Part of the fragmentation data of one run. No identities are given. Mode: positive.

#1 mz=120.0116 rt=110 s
116.927,58; 117.927,100

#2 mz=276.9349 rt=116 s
109.099,33; 134.945,100; 146.999,34; 149.022,33; 152.950,36; 165.051,30; 180.945,46; 196.858,42
197.065,29; 198.890,28; 210.946,36; 212.155,38; 223.007,31; 223.057,30; 230.931,42; 231.026,34
234.943,32; 235.116,41; 248.940,30; 260.905,38; 261.911,29; 266.928,29

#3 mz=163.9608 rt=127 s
86.981,41; 98.137,26; 98.994,60; 100.993,31; 102.959,50; 104.992,51; 108.958,38; 112.991,48
116.936,43; 117.063,61; 118.940,41; 122.038,48; 123.005,68; 124.974,46; 133.008,58; 133.977,83
134.943,100; 142.982,85; 147.011,44; 151.193,26; 152.952,84; 163.959,79

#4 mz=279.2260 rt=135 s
116.932,49; 119.014,42; 136.940,37; 145.006,42; 149.020,39; 152.952,65; 165.995,38; 167.917,42
170.040,44; 176.982,38; 178.922,48; 183.939,47; 216.939,43; 221.918,56; 223.926,46; 228.930,47
230.923,39; 239.935,100; 244.927,41; 248.131,40; 272.881,41; 276.888,38

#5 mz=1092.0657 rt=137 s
170.073,35; 171.029,26; 171.063,100; 171.085,23; 173.062,22; 175.085,24; 177.011,18; 578.993,3
706.772,15; 842.171,14; 902.642,12; 933.029,19; 936.033,7; 944.003,13; 952.087,21; 987.071,20

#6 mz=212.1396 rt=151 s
97.962,31; 107.961,34; 115.969,44; 116.930,31; 119.899,32; 123.001,33; 124.972,72; 125.062,28
133.978,54; 136.945,33; 142.984,87; 143.981,37; 154.955,31; 168.962,25; 172.941,32; 173.121,34
176.977,31; 182.940,31; 184.971,100; 189.002,31; 193.945,31; 194.113,33

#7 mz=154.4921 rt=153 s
62.915,36; 97.959,36; 98.961,33; 106.961,25; 114.997,20; 115.976,28; 116.933,39; 116.977,24
117.925,10; 118.925,21; 120.944,21; 124.972,52; 131.001,20; 133.910,24; 133.979,100; 134.060,35
134.942,43; 134.963,29; 138.952,19; 142.983,39; 143.189,9; 152.952,19

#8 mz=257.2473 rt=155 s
115.966,33; 119.990,31; 121.102,33; 131.001,100; 148.966,37; 156.977,29; 158.929,35; 166.952,33
174.987,30; 185.927,33; 198.923,67; 200.928,28; 200.947,43; 201.928,39; 212.930,32; 213.921,31
216.922,29; 234.941,70; 237.952,31; 239.938,43; 252.949,48; 253.948,49

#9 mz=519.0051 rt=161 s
115.038,35; 210.917,26; 233.044,33; 340.964,28; 386.370,26; 386.468,35; 388.473,34; 388.912,25
395.488,41; 396.487,23; 412.823,24; 424.462,32; 442.484,60; 446.920,29; 451.496,52; 453.469,33
484.869,26; 498.489,100; 498.982,35; 503.357,41; 507.493,38; 517.501,34

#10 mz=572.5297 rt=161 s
131.003,31; 149.009,28; 223.045,24; 274.141,20; 346.203,20; 349.319,20; 358.919,27; 369.020,36
379.121,20; 420.834,42; 437.879,27; 440.864,35; 463.280,22; 469.974,37; 480.944,31; 485.980,33
488.799,30; 526.504,100; 526.998,25; 527.051,44; 543.993,39; 558.131,22

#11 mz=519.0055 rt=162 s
290.946,26; 329.909,35; 384.902,31; 386.476,31; 395.340,38; 404.488,31; 408.369,29; 424.471,32
424.506,27; 427.470,35; 429.232,29; 429.278,26; 433.475,26; 442.481,42; 451.484,100; 480.472,65
498.487,80; 499.806,26; 507.498,97; 507.994,35; 510.508,28; 516.267,33

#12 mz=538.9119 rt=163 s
98.992,35; 263.007,32; 277.136,35; 299.912,40; 324.978,33; 327.882,39; 328.949,33; 358.392,36
364.783,41; 394.909,28; 395.481,68; 424.490,60; 428.907,30; 442.482,100; 444.900,28; 445.332,35
446.863,69; 448.862,52; 458.839,31; 460.488,37; 492.827,38; 507.490,37

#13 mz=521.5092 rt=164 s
150.968,38; 253.039,39; 372.885,38; 379.881,44; 388.109,41; 395.443,36; 424.974,36; 425.487,36
433.492,47; 442.478,65; 442.995,44; 451.494,100; 451.976,36; 456.507,43; 498.494,70; 498.996,68
499.130,42; 499.490,36; 507.485,49; 507.515,40; 508.000,76; 516.516,44

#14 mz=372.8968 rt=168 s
128.859,19; 152.951,19; 180.943,23; 231.928,20; 243.193,20; 248.096,24; 252.911,25; 255.055,20
255.793,20; 277.113,19; 297.911,24; 299.895,20; 304.900,21; 307.270,24; 319.028,23; 321.156,25
330.863,35; 331.913,19; 336.881,22; 354.884,100; 359.092,18; 366.898,20

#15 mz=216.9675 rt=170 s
102.013,43; 112.991,34; 131.998,37; 134.948,38; 137.019,46; 138.949,38; 149.009,32; 156.081,39
157.948,44; 163.923,39; 168.921,32; 172.165,36; 175.973,33; 176.979,72; 177.002,38; 181.991,37
182.983,44; 185.971,33; 193.040,36; 196.987,33; 198.004,31; 200.005,100

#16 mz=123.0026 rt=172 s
78.479,65; 102.292,5; 106.067,100

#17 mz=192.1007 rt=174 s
105.988,51; 108.079,49; 116.928,41; 123.953,39; 123.968,39; 134.039,35; 134.944,100; 135.061,41
139.008,32; 148.946,36; 153.008,37; 156.960,32; 165.068,30; 165.966,59; 170.961,43; 174.020,46
174.969,19; 178.983,10; 183.029,34; 189.037,40

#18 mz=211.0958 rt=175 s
90.948,35; 97.958,100; 100.937,44; 104.957,32; 105.028,86; 106.964,55; 133.982,57; 134.939,78
138.959,36; 142.982,47; 147.160,39; 150.097,39; 151.046,46; 153.954,55; 154.955,48; 156.962,47
168.975,52; 176.897,29; 176.979,31; 183.912,28; 186.935,39; 194.910,50

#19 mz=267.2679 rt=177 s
113.897,30; 114.067,33; 123.995,34; 125.989,44; 127.047,32; 134.941,41; 145.956,31; 149.029,50
152.954,48; 156.942,44; 162.939,25; 163.991,34; 167.021,29; 170.959,34; 173.973,27; 177.009,100
194.907,33; 200.922,28; 230.920,32; 234.951,27; 235.949,30; 248.946,26

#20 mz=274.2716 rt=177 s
97.990,20; 130.094,20; 138.977,24; 149.009,22; 152.950,21; 180.938,25; 182.902,22; 187.997,22
188.972,27; 194.906,33; 198.930,17; 198.951,16; 200.940,19; 209.976,22; 216.935,32; 230.249,21
234.951,100; 251.122,23; 252.963,19; 254.957,21; 260.003,21; 264.910,22

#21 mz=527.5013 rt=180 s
127.014,30; 131.000,41; 158.864,51; 159.068,33; 273.963,31; 360.893,32; 369.884,50; 384.945,45
387.885,59; 394.850,44; 395.854,40; 397.899,47; 415.263,29; 435.253,37; 437.871,36; 442.499,35
451.481,49; 453.542,47; 498.485,100; 506.816,43; 507.489,57; 512.199,35

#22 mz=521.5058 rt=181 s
258.837,24; 260.950,25; 340.887,22; 359.401,21; 360.062,22; 369.085,23; 377.466,24; 389.018,21
390.817,22; 409.862,29; 424.457,24; 424.500,24; 437.992,28; 442.488,62; 446.954,21; 451.491,100
455.484,25; 456.856,21; 481.479,25; 498.484,34; 507.488,60; 508.002,27

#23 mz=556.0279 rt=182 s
130.994,33; 164.984,35; 187.997,32; 267.022,35; 298.973,45; 333.397,39; 370.875,31; 371.949,39
374.900,39; 383.031,51; 388.886,100; 398.049,32; 403.093,35; 406.916,50; 407.903,37; 454.190,41
463.675,40; 463.932,33; 499.148,43; 523.282,40; 526.508,66; 527.531,48

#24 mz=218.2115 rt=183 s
106.089,47; 113.961,46; 125.011,37; 134.951,31; 138.949,38; 140.956,100; 143.082,21; 144.963,40
161.085,44; 176.982,36; 186.929,52; 187.950,44; 198.007,48

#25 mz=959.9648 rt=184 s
47.903,4; 444.429,46; 627.720,34; 751.945,27; 774.700,31; 813.630,21; 814.180,26; 835.815,37
837.126,12; 854.433,9; 872.016,30; 877.681,24; 957.979,24; 959.967,100

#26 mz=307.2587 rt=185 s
130.092,48; 134.948,41; 146.965,47; 153.003,45; 156.992,56; 170.961,67; 173.004,41; 173.027,40
208.905,41; 210.115,56; 222.914,48; 222.944,51; 230.908,44; 232.060,46; 234.954,89; 238.955,54
254.963,100; 263.846,53; 264.910,53; 271.856,60; 272.999,51; 275.938,54

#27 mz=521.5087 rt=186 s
256.006,61; 301.164,72; 330.345,48; 347.903,73; 386.980,57; 387.113,48; 428.840,51; 433.475,65
437.350,52; 442.483,94; 451.488,100; 451.984,84; 452.516,70; 456.052,51; 460.501,55; 474.469,55
480.485,51; 488.495,65; 498.495,61; 498.995,64; 507.498,74; 516.498,62

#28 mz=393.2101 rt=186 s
149.021,30; 154.080,33; 174.995,28; 177.048,27; 186.117,23; 196.169,27; 247.085,21; 268.949,27
275.172,23; 290.894,21; 292.056,25; 303.103,23; 311.899,25; 316.865,23; 329.175,23; 334.247,23
336.874,28; 355.903,21; 356.830,31; 372.904,25; 390.348,23; 393.210,100

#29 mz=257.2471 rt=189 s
103.076,35; 112.921,31; 112.986,34; 115.014,34; 127.027,31; 151.940,33; 156.967,44; 164.986,30
166.895,35; 174.987,38; 175.032,41; 176.979,34; 182.961,34; 191.939,44; 198.915,100; 199.993,32
200.927,68; 217.948,40; 224.942,35; 230.926,30; 234.938,63; 254.949,31

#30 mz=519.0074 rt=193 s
168.975,35; 171.105,43; 174.128,44; 368.207,59; 373.931,46; 395.489,81; 395.986,49; 406.824,38
419.864,45; 428.841,40; 438.850,44; 442.487,82; 442.983,42; 443.935,47; 451.489,97; 452.894,36
457.231,38; 489.477,40; 498.492,100; 498.991,42; 499.472,38; 507.500,43

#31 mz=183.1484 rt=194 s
90.937,36; 98.961,32; 104.959,19; 106.964,63; 115.966,30; 116.929,26; 120.953,28; 121.955,30
124.977,100; 127.890,23; 134.947,30; 135.015,38; 135.946,23; 138.846,18; 138.969,24; 141.174,16
141.976,39; 142.982,58; 152.947,27; 156.972,27; 174.974,25; 174.998,20

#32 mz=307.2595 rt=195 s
121.014,45; 137.006,55; 155.015,46; 185.930,55; 198.004,59; 212.086,47; 212.912,42; 216.942,59
218.889,47; 222.882,42; 226.939,48; 227.875,43; 234.958,100; 236.950,43; 240.058,50; 243.888,52
246.889,54; 252.957,54; 263.908,58; 265.892,48; 269.911,42; 290.905,55

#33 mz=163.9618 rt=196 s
88.951,47; 104.012,31; 106.963,54; 115.968,38; 119.040,30; 124.976,46; 125.969,55; 133.979,100
134.943,55; 134.974,36; 138.095,40; 142.981,46; 143.152,36; 148.019,41; 150.153,6; 151.019,42
151.989,43

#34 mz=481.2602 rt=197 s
188.969,20; 280.880,21; 292.104,37; 295.195,29; 296.886,22; 303.163,37; 312.997,22; 313.206,50
331.218,29; 338.918,31; 354.824,20; 361.940,33; 376.906,22; 386.856,30; 388.848,28; 390.856,28
421.843,35; 423.237,22; 442.512,37; 443.831,30; 457.166,22; 481.260,100

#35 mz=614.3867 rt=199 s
189.133,44; 199.186,49; 284.193,51; 285.187,53; 286.182,46; 299.190,44; 303.007,47; 313.200,48
328.231,53; 354.265,45; 388.889,45; 419.836,57; 420.863,52; 426.270,100; 435.374,43; 449.299,49
449.813,44; 450.847,61; 455.887,52; 500.914,58; 505.957,43; 506.914,44

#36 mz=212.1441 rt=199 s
97.000,23; 110.104,26; 115.965,30; 124.976,25; 131.000,60; 133.979,100; 134.941,24; 140.978,27
142.984,61; 149.044,27; 150.968,27; 151.068,33; 154.955,31; 154.995,24; 156.967,26; 158.966,29
158.985,23; 163.958,26; 170.943,31; 172.967,31; 184.967,28; 200.937,25

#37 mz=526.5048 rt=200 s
131.006,65; 174.015,100; 241.054,76; 258.984,70; 268.053,78; 327.932,83; 345.848,67; 349.995,67
381.409,65; 385.370,75; 397.391,79; 400.473,83; 401.449,62; 409.946,63; 409.990,76; 418.825,78
446.003,62; 461.796,63; 498.481,65; 498.983,71; 519.002,94; 522.404,63

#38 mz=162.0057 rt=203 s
106.964,37; 114.997,40; 116.000,30; 116.931,29; 124.975,51; 133.134,5; 133.977,100; 140.039,44
146.175,11; 149.119,47; 152.949,23; 154.953,44

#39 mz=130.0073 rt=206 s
54.268,25; 97.991,47; 100.426,34; 105.228,70; 116.934,100; 116.949,57

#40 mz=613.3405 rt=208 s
98.969,18; 233.171,14; 258.981,14; 268.940,19; 340.175,10; 349.185,17; 370.454,15; 412.904,27
440.953,14; 445.861,12; 465.883,15; 466.489,8; 471.697,10; 474.496,17; 495.821,11; 515.992,11
530.835,9; 565.770,9; 573.136,12; 579.022,11; 611.375,15; 613.344,100

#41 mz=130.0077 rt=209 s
77.053,67; 116.928,100

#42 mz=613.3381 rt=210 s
145.093,18; 149.012,22; 267.022,13; 329.270,19; 330.216,16; 378.812,23; 380.944,14; 386.660,12
388.897,16; 413.272,15; 415.267,18; 423.160,15; 427.845,14; 449.809,16; 452.500,14; 466.858,21
482.794,14; 496.769,18; 517.809,16; 522.987,18; 591.978,16; 613.336,100

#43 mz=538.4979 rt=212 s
150.965,27; 205.125,24; 273.973,21; 285.173,22; 312.367,28; 330.936,28; 354.988,23; 359.028,25
369.184,26; 386.898,24; 392.848,34; 395.478,100; 406.980,33; 424.476,27; 428.863,46; 429.840,22
440.293,32; 442.490,64; 451.484,55; 480.480,24; 490.811,32; 509.816,29

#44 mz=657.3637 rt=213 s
135.092,20; 136.062,20; 340.891,27; 405.897,22; 461.822,13; 471.195,22; 473.313,12; 473.443,16
481.361,26; 486.823,14; 489.833,20; 502.798,22; 511.011,19; 527.001,16; 528.011,25; 540.386,26
545.340,19; 562.783,14; 564.861,11; 574.837,18; 657.363,100

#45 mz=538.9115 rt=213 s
346.921,24; 350.889,24; 375.941,27; 396.064,23; 399.225,25; 420.965,27; 442.473,27; 442.512,23
443.479,31; 451.483,41; 451.997,25; 464.879,35; 480.986,80; 486.840,26; 498.490,100; 498.815,24
498.996,31; 507.502,84; 507.653,27; 507.998,26; 508.492,31; 517.511,32

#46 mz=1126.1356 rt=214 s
135.004,8; 147.194,11; 151.994,10; 167.034,11; 204.960,14; 205.131,100; 206.090,10; 206.138,20
207.202,4; 209.153,15; 209.991,15; 223.143,13; 586.859,8; 770.615,7; 850.676,11; 858.188,10
893.676,14; 942.560,12; 943.990,11; 944.955,4; 1000.639,8

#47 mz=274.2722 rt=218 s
109.063,45; 120.084,27; 131.005,61; 136.157,27; 138.966,29; 152.961,36; 162.939,24; 177.894,31
180.949,27; 185.058,28; 187.025,25; 198.088,28; 198.957,26; 202.947,32; 205.043,30; 223.938,41
231.946,32; 234.949,100; 235.037,24; 252.957,28; 256.261,55; 260.908,40

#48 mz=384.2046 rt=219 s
133.083,21; 177.112,17; 218.945,20; 219.943,27; 245.930,22; 285.946,21; 289.956,20; 307.859,20
313.201,17; 314.702,17; 324.240,16; 327.914,24; 328.909,19; 336.882,21; 341.045,16; 341.236,47
341.405,21; 350.212,20; 353.895,22; 363.243,17; 381.204,21; 384.202,100

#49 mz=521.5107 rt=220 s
125.853,32; 383.896,30; 386.475,32; 391.368,39; 395.483,34; 411.164,32; 419.836,33; 424.485,32
432.821,37; 443.010,39; 443.428,35; 451.456,34; 451.489,53; 451.663,39; 451.980,41; 480.986,45
489.484,31; 498.491,85; 498.603,45; 500.473,36; 500.504,43; 507.500,100

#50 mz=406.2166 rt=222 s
144.076,14; 156.086,16; 166.089,19; 231.973,22; 233.035,14; 256.943,13; 273.874,14; 287.145,14
309.054,17; 318.173,14; 329.089,17; 344.868,13; 349.862,19; 349.891,24; 351.169,13; 358.233,14
359.352,14; 360.945,16; 368.833,16; 378.885,20; 386.195,14; 406.215,100

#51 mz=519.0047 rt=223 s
341.989,38; 377.461,42; 378.378,40; 386.472,45; 387.477,45; 413.251,38; 420.867,46; 421.990,47
424.469,72; 442.482,88; 451.481,74; 453.190,47; 454.987,38; 462.972,35; 476.820,36; 482.479,39
498.497,100; 498.997,65; 499.503,36; 507.490,84; 507.550,44; 516.529,49

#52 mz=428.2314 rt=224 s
133.053,24; 144.071,41; 162.944,19; 166.094,23; 188.098,17; 315.842,21; 317.953,24; 325.222,22
327.867,22; 338.929,14; 341.240,20; 347.036,17; 352.859,15; 358.316,18; 367.363,16; 369.903,22
387.266,21; 405.705,23; 408.196,21; 425.732,19; 426.221,17; 428.231,100

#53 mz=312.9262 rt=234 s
134.930,41; 136.036,38; 149.053,31; 173.009,31; 182.069,50; 199.092,32; 221.998,46; 230.923,37
240.110,36; 242.932,43; 243.084,31; 250.940,53; 251.167,34; 269.191,34; 276.907,60; 277.921,41
289.973,38; 294.922,100; 294.927,38; 295.190,31; 295.920,40; 296.903,33

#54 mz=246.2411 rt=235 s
97.995,39; 103.018,48; 106.086,47; 107.085,55; 109.099,100; 116.983,46; 129.064,38; 133.010,39
134.053,44; 135.052,39; 147.032,46; 158.967,52; 165.020,42; 190.119,37; 194.901,42; 198.895,43
212.918,51; 222.108,49; 230.935,40; 232.945,64; 241.951,62; 244.264,52

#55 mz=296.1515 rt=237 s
113.069,29; 123.911,36; 132.002,28; 149.014,27; 158.919,32; 159.072,35; 168.172,100; 174.982,33
177.008,31; 179.097,31; 180.025,29; 198.929,31; 206.132,33; 212.918,35; 218.933,32; 222.912,28
224.959,32; 225.043,28; 241.951,35; 250.247,34; 257.968,35; 271.922,27

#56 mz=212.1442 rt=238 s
104.954,30; 106.966,42; 119.951,24; 124.974,62; 129.053,31; 133.977,100; 134.983,26; 135.944,27
140.975,26; 142.980,44; 143.982,27; 144.105,22; 156.970,30; 168.921,29; 168.976,34; 169.959,31
170.995,22; 173.012,21; 174.974,31; 185.914,21; 199.165,29; 210.222,33

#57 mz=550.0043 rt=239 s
96.035,50; 103.079,37; 231.138,37; 254.142,41; 438.779,45; 457.337,41; 463.247,41; 488.826,46
498.493,89; 499.000,48; 507.490,86; 510.000,54; 519.009,42; 519.508,100; 520.012,43; 526.258,48
526.508,75; 527.013,58; 528.016,45; 533.165,42; 535.450,44; 539.028,47

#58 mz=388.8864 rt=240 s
142.049,37; 149.023,100; 202.921,37; 211.062,41; 229.957,46; 231.023,57; 233.953,48; 243.168,38
249.141,46; 276.938,38; 286.919,59; 295.195,58; 295.917,55; 300.864,41; 308.904,42; 318.897,62
321.870,53; 323.227,42; 327.911,49; 345.223,43; 364.913,66; 386.250,51

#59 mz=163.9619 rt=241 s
97.958,23; 100.989,16; 101.939,12; 106.961,18; 113.991,4; 120.973,11; 122.021,19; 122.943,19
123.007,24; 125.983,16; 130.006,14; 131.006,21; 133.979,100; 134.040,19; 141.049,28; 142.984,53
151.061,20; 152.966,18; 154.911,16; 154.948,21; 154.998,24; 157.963,13

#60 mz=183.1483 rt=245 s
97.988,38; 106.964,41; 107.008,34; 115.970,45; 116.972,56; 124.869,51; 124.969,43; 125.974,42
131.010,44; 133.979,100; 134.938,67; 136.951,59; 138.968,40; 140.956,40; 142.992,43; 144.153,34
153.010,36; 158.807,33; 164.971,41; 171.964,42; 172.967,38; 174.985,48

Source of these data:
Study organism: Bryozoan and Tunicates
Mass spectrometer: maXis
Preparation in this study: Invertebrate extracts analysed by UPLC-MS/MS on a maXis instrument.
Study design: Extracts of bryozoan and tunicate invertebrates from a reef were profiled by UPLC-MS/MS for molecular networking.
Material: invertebrate extract (bryozoan or tunicate)
Method: UPLC-MS/MS, maXis
Title: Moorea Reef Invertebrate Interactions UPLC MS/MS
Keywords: SILAC, Yeast
